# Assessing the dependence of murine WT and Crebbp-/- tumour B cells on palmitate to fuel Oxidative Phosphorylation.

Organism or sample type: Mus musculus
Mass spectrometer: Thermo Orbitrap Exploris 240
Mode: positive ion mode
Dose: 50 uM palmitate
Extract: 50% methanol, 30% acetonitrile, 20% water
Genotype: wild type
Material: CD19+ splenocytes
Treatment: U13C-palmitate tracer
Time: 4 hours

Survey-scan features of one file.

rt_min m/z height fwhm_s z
2.00 235.119 4.6e4 10 -
2.02 627.116 5.5e4 28 -
2.03 103.087 5.7e5 4 -
2.03 74.060 5.6e5 4 -
2.03 98.071 2.7e5 4 -
2.03 101.071 1.7e5 4 -
2.03 509.185 6.3e4 8 -
2.05 188.092 9.5e4 42 -
2.09 186.222 6.0e4 28 -
2.11 434.039 6.1e4 29 -
2.16 416.028 5.4e4 29 -
2.17 85.076 8.4e5 4 -
2.17 103.087 5.7e5 4 -
2.17 74.060 5.0e5 4 -
2.17 98.071 3.8e5 4 -
2.17 101.071 2.0e5 4 -
2.20 406.203 6.3e4 28 -
2.23 206.130 5.4e4 34 -
2.25 267.196 5.1e4 43 -
2.26 289.139 6.1e4 29 -
2.28 255.232 7.3e4 119 -
2.31 405.200 2.6e5 45 -
2.31 425.362 7.4e4 67 -
2.34 277.199 5.0e4 38 -
2.34 182.085 4.4e4 23 -
2.36 241.216 7.8e4 228 -
2.37 197.154 6.5e4 44 -
2.37 237.185 6.2e4 67 -
2.37 311.258 4.4e4 30 -
2.39 103.087 4.8e5 4 -
2.39 258.153 6.7e4 35 -
2.39 225.185 6.3e4 30 -
2.39 213.185 5.7e4 49 -
2.39 285.206 5.1e4 32 -
2.40 151.123 1.4e5 20 -
2.40 353.207 9.4e4 279 -
2.40 243.159 6.0e4 30 -
2.42 104.107 1.1e5 25 -
2.42 406.222 6.2e4 107 -
2.42 223.169 5.9e4 48 -
2.43 332.186 1.7e5 113 -
2.43 282.279 4.8e4 14 -
2.45 137.107 4.8e5 18 -
2.45 300.290 2.4e5 14 1
2.45 241.180 1.2e5 54 -
2.45 269.247 8.2e4 221 -
2.45 211.169 8.0e4 106 -
2.45 272.222 6.5e4 26 -
2.45 185.154 4.4e4 31 -
2.47 74.060 4.1e5 5 -
2.47 119.082 1.6e5 5 -
2.47 232.112 1.0e5 29 -
2.47 126.103 8.2e4 4 -
2.47 161.102 6.2e4 12 -
2.47 117.066 5.9e4 4 -
2.47 264.159 5.2e4 50 -
2.47 298.274 4.8e4 13 -
2.47 614.484 4.4e4 30 -
2.48 103.087 6.3e5 5 -
2.48 228.196 5.8e5 58 -
2.48 98.071 5.6e5 4 -
2.48 101.071 4.5e5 5 -
2.48 99.055 1.5e5 7 -
2.48 288.144 1.5e5 18 -
2.48 366.211 9.9e4 28 -
2.48 76.039 9.2e4 5 -
2.48 115.087 9.1e4 4 -
2.48 758.222 8.6e4 27 -
2.48 394.046 5.7e4 37 -
2.48 148.112 4.9e4 10 -
2.48 253.216 4.8e4 39 -
2.48 100.078 4.7e4 16 -
2.48 269.175 4.3e4 26 -
2.50 343.154 1.5e5 31 -
2.50 269.211 1.1e5 73 -
2.50 212.143 9.7e4 22 -
2.50 211.133 6.5e4 41 -
2.50 295.227 5.1e4 40 -
2.50 421.174 4.8e4 33 -
2.50 283.263 4.6e4 56 -
2.51 251.103 1.4e5 25 -
2.51 255.196 1.1e5 44 -
2.51 526.432 8.6e4 28 -
2.51 208.170 8.1e4 12 -
2.51 195.149 6.4e4 11 -
2.51 281.211 4.6e4 37 -
2.53 536.166 6.4e5 17 -
2.53 684.203 2.2e5 25 1
2.53 812.673 1.1e5 16 -
2.53 297.243 9.9e4 69 -
2.53 370.186 9.7e4 16 -
2.53 360.181 9.6e4 44 -
2.53 424.363 9.2e4 28 -
2.53 82.053 8.2e4 94 -
2.53 243.149 7.1e4 26 -
2.53 300.202 7.1e4 15 -
2.53 364.342 6.8e4 17 -
2.53 752.560 5.7e4 10 -
2.53 512.416 5.6e4 17 -
2.53 309.227 5.6e4 19 -
2.53 251.201 5.5e4 45 -
2.53 405.223 5.5e4 22 -
2.53 117.102 5.5e4 51 -
2.53 556.442 4.8e4 8 -
2.53 283.190 4.4e4 17 -
2.53 476.307 4.4e4 13 -
2.54 124.087 2.6e5 8 -
2.54 813.685 2.3e5 15 1
2.54 130.086 1.8e5 9 -
2.54 438.379 1.6e5 23 -
2.54 408.369 1.0e5 24 -
2.54 266.233 9.9e4 23 -
2.54 766.539 7.0e4 8 -
2.54 492.187 6.3e4 24 -
2.54 361.176 6.1e4 13 -
2.54 788.544 5.9e4 38 -
2.54 257.165 4.7e4 36 -
2.56 313.176 7.5e5 14 1
2.56 171.149 3.3e5 252 -
2.56 165.102 1.9e5 24 -
2.56 482.405 1.3e5 20 -
2.56 350.327 1.2e5 33 -
2.56 162.104 1.1e5 8 -
2.56 161.111 1.1e5 7 -
2.56 229.199 9.6e4 30 -
2.56 181.134 9.2e4 18 -
2.56 283.227 8.5e4 42 -
2.56 251.185 7.7e4 24 -
2.56 719.629 7.5e4 13 -
2.56 189.139 7.3e4 17 -
2.56 80.037 6.5e4 206 -
2.56 701.560 6.1e4 8 -
2.56 256.175 5.7e4 11 -
2.57 703.575 7.0e5 12 1
2.57 249.206 5.7e5 24 1
2.57 178.159 4.6e5 21 1
2.57 195.123 3.7e5 13 1
2.57 811.669 2.2e5 18 -
2.57 388.197 2.0e5 10 -
2.57 297.160 1.9e5 23 -
2.57 538.162 1.7e5 16 1
2.57 394.353 1.7e5 25 -
2.57 86.097 1.7e5 22 -
2.57 170.096 1.5e5 9 -
2.57 265.118 1.3e5 28 -
2.57 735.683 1.3e5 9 -
2.57 332.149 1.3e5 46 -
2.57 144.982 1.3e5 11 -
2.57 198.128 9.4e4 19 -
2.57 238.092 9.4e4 17 -
2.57 769.558 9.0e4 20 -
2.57 226.159 8.8e4 29 -
2.57 258.206 8.3e4 18 -
2.57 452.395 7.1e4 19 -
2.57 251.091 6.9e4 31 -
2.57 759.223 6.0e4 19 1
2.57 570.458 5.7e4 24 -
2.57 148.089 5.6e4 4 -
2.57 214.180 5.6e4 15 -
2.59 103.087 7.1e5 5 -
2.59 123.092 6.3e5 10 1
2.59 101.071 6.2e5 4 -
2.59 193.134 3.7e5 11 -
2.59 110.071 3.4e5 5 -
2.59 172.072 3.1e5 7 -
2.59 221.170 3.1e5 6 2
2.59 537.166 2.8e5 17 -
2.59 174.128 2.6e5 12 -
2.59 125.082 2.3e5 9 -
2.59 101.035 2.1e5 5 -
2.59 384.221 2.0e5 47 -
2.59 97.076 1.9e5 6 -
2.59 611.185 1.6e5 23 1
2.59 146.084 1.6e5 11 -
2.59 213.149 1.4e5 24 -
2.59 254.150 1.4e5 6 -
2.59 172.133 1.3e5 28 -
2.59 239.149 1.3e5 17 -
2.59 133.076 1.2e5 7 -
2.59 602.349 1.1e5 5 -
2.59 312.326 1.1e5 31 -
2.59 380.337 1.1e5 19 -
2.59 215.128 1.0e5 16 -
2.59 686.201 1.0e5 25 -
2.59 140.082 9.3e4 7 -
2.59 421.233 9.2e4 9 -
2.59 109.076 8.3e4 27 -
2.59 286.238 7.8e4 44 -
2.59 388.254 7.4e4 15 -
2.59 468.390 7.2e4 21 -
2.59 255.159 6.8e4 11 -
2.59 230.118 6.0e4 32 -
2.59 426.241 6.0e4 14 -
2.59 239.164 5.7e4 51 -
2.59 420.332 5.7e4 36 -
2.59 148.088 5.7e4 7 -
2.59 183.138 4.5e4 72 -
2.60 244.191 9.7e5 5 -
2.60 372.311 9.3e5 4 -
2.60 226.180 8.0e5 4 -
2.60 707.428 7.7e5 4 -
2.60 416.396 6.6e5 5 -
2.60 546.354 6.6e5 5 1
2.60 438.298 6.1e5 4 -
2.60 168.123 5.9e5 5 -
2.60 512.394 5.6e5 4 -
2.60 454.293 5.4e5 4 -
2.60 544.340 5.0e5 4 -
2.60 735.460 4.7e5 5 1
2.60 176.074 4.6e5 4 -
2.60 502.293 3.9e5 5 -
2.60 526.293 3.8e5 5 -
2.60 508.376 3.4e5 4 -
2.60 480.345 3.2e5 4 -
2.60 110.060 3.2e5 5 -
2.60 466.329 3.0e5 4 -
2.60 240.171 2.8e5 5 -
2.60 538.387 2.4e5 4 -
2.60 212.164 2.4e5 4 -
2.60 162.128 2.2e5 5 -
2.60 256.166 2.1e5 7 -
2.60 251.139 2.1e5 4 -
2.60 336.181 2.0e5 19 -
2.60 398.327 1.5e5 4 -
2.60 272.113 1.3e5 5 -
2.60 284.295 1.2e5 8 -
2.60 315.123 1.2e5 29 -
2.60 111.055 1.1e5 23 -
2.60 550.387 1.0e5 5 -
2.60 331.202 9.4e4 29 -
2.60 152.107 9.3e4 7 -
2.60 195.138 8.5e4 32 -
2.60 336.311 8.1e4 30 -
2.60 294.134 7.9e4 19 -
2.60 308.197 7.5e4 19 -
2.60 268.154 7.3e4 6 -
2.60 278.139 6.8e4 9 -
2.60 229.143 6.6e4 23 -
2.60 179.064 6.6e4 31 -
2.60 179.107 5.2e4 19 -
2.60 267.232 5.1e4 49 -
2.62 162.058 9.0e5 3 -
2.62 187.108 8.9e5 4 -
2.62 262.144 8.2e5 4 -
2.62 148.043 8.2e5 3 -
2.62 518.322 8.0e5 5 1
2.62 394.190 7.5e5 3 -
2.62 380.174 5.9e5 3 -
2.62 134.081 5.4e5 4 -
2.62 231.170 5.2e5 4 -
2.62 265.166 4.9e5 3 -
2.62 261.121 4.3e5 4 -
2.62 183.102 3.9e5 4 -
2.62 232.118 3.9e5 3 -
2.62 324.144 3.8e5 3 -
2.62 237.123 3.6e5 3 -
2.62 316.285 3.5e5 5 -
2.62 172.097 3.3e5 5 -
2.62 306.181 3.2e5 3 -
2.62 309.181 3.0e5 3 -
2.62 180.102 2.9e5 5 -
2.62 189.123 2.9e5 3 -
2.62 229.155 2.8e5 5 -
2.62 288.217 2.8e5 3 -
2.62 126.091 2.7e5 3 -
2.62 311.197 2.7e5 3 -
2.62 225.123 2.5e5 4 -
2.62 242.139 2.5e5 6 -
2.62 201.112 2.5e5 4 -
2.62 83.060 2.5e5 21 -
2.62 198.112 2.4e5 4 -
2.62 399.213 2.4e5 4 -
2.62 272.186 2.4e5 4 -
2.62 226.107 2.3e5 5 -
2.62 244.133 2.2e5 4 -
2.62 209.129 2.1e5 5 -
2.62 574.318 1.9e5 5 -
2.62 157.097 1.9e5 3 -
2.62 212.128 1.9e5 3 -
2.62 198.149 1.8e5 4 -
2.62 210.112 1.8e5 5 -
2.62 244.118 1.7e5 5 -
2.62 224.128 1.7e5 4 -
2.62 295.165 1.6e5 5 -
2.62 166.086 1.6e5 4 -
2.62 216.123 1.6e5 5 -
2.62 214.107 1.6e5 4 -
2.62 196.097 1.6e5 3 -
2.62 170.118 1.5e5 4 -
2.62 240.123 1.5e5 5 -
2.62 184.097 1.4e5 5 -
2.62 112.076 1.4e5 6 -
2.62 300.144 1.3e5 5 -
2.62 186.113 1.3e5 4 -
2.62 227.139 1.3e5 5 -
2.62 168.102 1.3e5 5 -
2.62 213.112 1.3e5 6 -
2.62 286.201 1.3e5 12 -
2.62 182.081 1.2e5 6 -
2.62 197.117 1.2e5 10 -
2.62 230.175 1.2e5 6 -
2.62 156.102 1.2e5 4 -
2.62 284.149 1.2e5 5 -
2.62 224.092 1.2e5 3 -
2.62 299.160 1.2e5 5 -
2.62 188.128 1.1e5 3 -
2.62 329.280 1.1e5 4 -
2.62 195.113 1.1e5 7 -
2.62 211.108 1.1e5 4 -
2.62 167.118 1.1e5 6 -
2.62 258.170 1.1e5 5 -
2.62 183.113 1.0e5 5 -
2.62 331.186 9.8e4 7 -
2.62 246.134 9.7e4 10 -
2.62 283.165 9.0e4 17 -
2.62 230.139 8.4e4 7 -
2.62 181.097 8.4e4 5 -
2.62 199.097 8.0e4 7 -
2.62 174.113 7.8e4 5 -
2.62 314.269 7.7e4 29 -
2.62 154.086 7.5e4 5 -
2.62 226.993 7.4e4 5 -
2.62 354.191 7.0e4 9 -
2.62 216.159 6.9e4 34 -
2.62 330.264 6.9e4 15 -
2.63 119.090 6.0e5 4 -
2.63 304.212 5.8e5 3 -
2.63 312.239 3.9e5 3 -
2.63 86.060 3.1e5 216 -
2.63 113.071 2.8e5 5 -
2.63 342.202 2.1e5 6 -
2.63 173.092 1.9e5 4 -
2.63 290.123 1.6e5 242 -
2.63 186.222 1.1e5 9 -
2.63 142.086 1.0e5 41 -
2.63 271.075 1.0e5 3 -
2.63 125.071 5.8e4 11 -
2.65 315.301 3.0e5 6 -
2.65 340.358 4.9e4 31 -
2.66 229.061 1.1e5 5 -
2.66 440.149 8.6e4 7 -
2.66 227.103 4.7e4 25 -
2.68 332.331 2.5e5 13 -
2.68 261.160 8.4e4 17 -
2.70 95.061 8.9e5 7 -
2.70 194.085 7.0e5 6 -
2.70 170.081 6.4e5 6 1
2.70 212.088 2.5e5 8 -
2.70 280.121 2.3e5 10 -
2.71 150.112 9.9e4 8 -
2.71 290.196 4.8e4 13 -
2.73 333.335 6.5e4 12 -
2.73 461.139 5.5e4 23 -
2.74 250.051 3.9e5 70 -
2.74 118.123 3.0e5 8 -
2.74 339.621 2.3e5 26 2
2.74 656.253 1.7e5 26 -
2.74 550.709 6.9e4 23 -
2.76 446.169 1.3e5 24 -
2.77 194.085 7.3e5 7 -
2.77 215.094 1.3e5 25 -
2.82 194.118 8.8e5 21 -
2.82 256.059 6.5e4 54 -
2.82 657.256 4.9e4 23 -
2.84 447.161 7.2e4 25 -
2.85 304.300 5.4e5 21 1
2.85 236.073 1.5e5 81 -
2.87 216.066 6.2e4 41 -
2.87 467.147 4.7e4 23 -
2.90 194.085 7.0e5 7 -
2.90 182.072 1.3e5 12 -
2.90 445.667 5.8e4 30 -
2.90 166.975 5.4e4 56 -
2.91 236.168 2.0e5 10 -
2.91 180.065 1.8e5 12 -
2.91 200.128 4.4e4 18 -
2.93 124.087 4.4e5 4 -
2.93 101.071 3.0e5 4 -
2.93 126.103 1.5e5 4 -
2.93 111.092 6.3e4 7 -
2.93 453.188 5.7e4 9 -
2.95 242.100 1.9e5 12 -
2.95 212.033 6.6e4 56 -
2.98 100.075 1.4e5 7 -
2.98 372.319 5.7e4 114 -
2.98 472.176 4.9e4 25 -
2.99 194.085 7.6e5 61 -
3.02 157.170 9.4e4 35 -
3.04 279.232 4.8e4 25 -
3.04 212.138 4.6e4 24 -
3.06 251.201 4.4e4 91 -
3.07 150.113 1.4e5 11 -
3.07 97.040 6.8e4 15 -
3.09 194.118 8.5e5 11 -
3.09 186.124 2.9e5 55 -
3.09 281.150 4.4e4 46 -
3.10 103.087 9.1e5 7 -
3.10 479.192 9.0e5 10 1
3.10 98.071 7.6e5 5 -
3.10 124.087 3.0e5 6 -
